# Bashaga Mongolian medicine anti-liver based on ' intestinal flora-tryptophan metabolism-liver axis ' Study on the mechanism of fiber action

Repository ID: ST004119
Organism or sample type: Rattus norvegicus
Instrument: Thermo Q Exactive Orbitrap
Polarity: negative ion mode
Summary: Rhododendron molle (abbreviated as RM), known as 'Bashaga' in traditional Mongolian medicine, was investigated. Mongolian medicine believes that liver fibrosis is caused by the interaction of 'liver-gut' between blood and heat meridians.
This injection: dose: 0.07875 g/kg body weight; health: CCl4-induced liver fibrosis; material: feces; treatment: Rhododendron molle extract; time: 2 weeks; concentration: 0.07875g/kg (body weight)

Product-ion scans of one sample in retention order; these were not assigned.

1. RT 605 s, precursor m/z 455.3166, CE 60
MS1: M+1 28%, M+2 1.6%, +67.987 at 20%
99.924, 1.000
83.048, 0.702
307.369, 0.660
222.105, 0.649
61.065, 0.586
83.922, 0.575
78.013, 0.511

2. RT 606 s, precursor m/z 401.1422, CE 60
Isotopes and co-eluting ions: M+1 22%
99.924, 1.000
116.927, 0.419
115.920, 0.110
100.932, 0.101
55.921, 0.073

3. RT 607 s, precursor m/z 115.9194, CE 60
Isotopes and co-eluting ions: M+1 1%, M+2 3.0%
99.924, 1.000
115.919, 0.093
100.924, 0.055

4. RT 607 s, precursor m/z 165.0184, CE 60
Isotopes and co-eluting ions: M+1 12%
61.987, 1.000
89.924, 0.773
64.605, 0.705
57.031, 0.640
55.342, 0.628
97.844, 0.611
62.875, 0.579
65.101, 0.562
70.438, 0.535
53.829, 0.484

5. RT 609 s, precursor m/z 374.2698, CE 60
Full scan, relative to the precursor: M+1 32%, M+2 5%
233.376, 1.000
355.701, 0.947
223.458, 0.884
300.891, 0.831
99.924, 0.824
169.431, 0.800

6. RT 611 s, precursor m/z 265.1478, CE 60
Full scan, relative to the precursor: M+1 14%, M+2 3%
96.959, 1.000
79.956, 0.213
61.987, 0.058
95.951, 0.042

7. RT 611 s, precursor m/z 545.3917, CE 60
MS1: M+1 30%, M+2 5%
61.987, 1.000

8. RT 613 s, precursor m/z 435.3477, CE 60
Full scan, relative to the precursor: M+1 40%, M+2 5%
92.344, 1.000
372.336, 0.262
150.589, 0.252
267.791, 0.230
178.689, 0.218
110.402, 0.217
64.246, 0.211
97.775, 0.209
72.516, 0.205
66.410, 0.196
93.893, 0.193
53.410, 0.169

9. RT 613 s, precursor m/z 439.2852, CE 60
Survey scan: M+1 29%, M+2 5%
149.060, 1.000
121.064, 0.344
116.927, 0.131
100.932, 0.112
99.924, 0.111
78.957, 0.102
115.919, 0.090
79.997, 0.077
63.976, 0.074

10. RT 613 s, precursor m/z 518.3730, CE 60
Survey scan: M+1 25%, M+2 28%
92.344, 1.000
95.601, 0.223
338.235, 0.217
355.330, 0.216
148.795, 0.202
59.287, 0.199
83.464, 0.191
55.619, 0.184
70.374, 0.173
50.742, 0.164

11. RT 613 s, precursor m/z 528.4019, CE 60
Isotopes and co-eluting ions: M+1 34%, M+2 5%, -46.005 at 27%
115.086, 1.000
139.086, 0.860
61.987, 0.734
395.652, 0.688
91.997, 0.683
507.284, 0.656
415.198, 0.606
504.749, 0.570

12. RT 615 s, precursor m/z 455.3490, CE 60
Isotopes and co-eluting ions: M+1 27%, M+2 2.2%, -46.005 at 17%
87.055, 1.000
143.081, 0.686
227.019, 0.517
156.190, 0.447
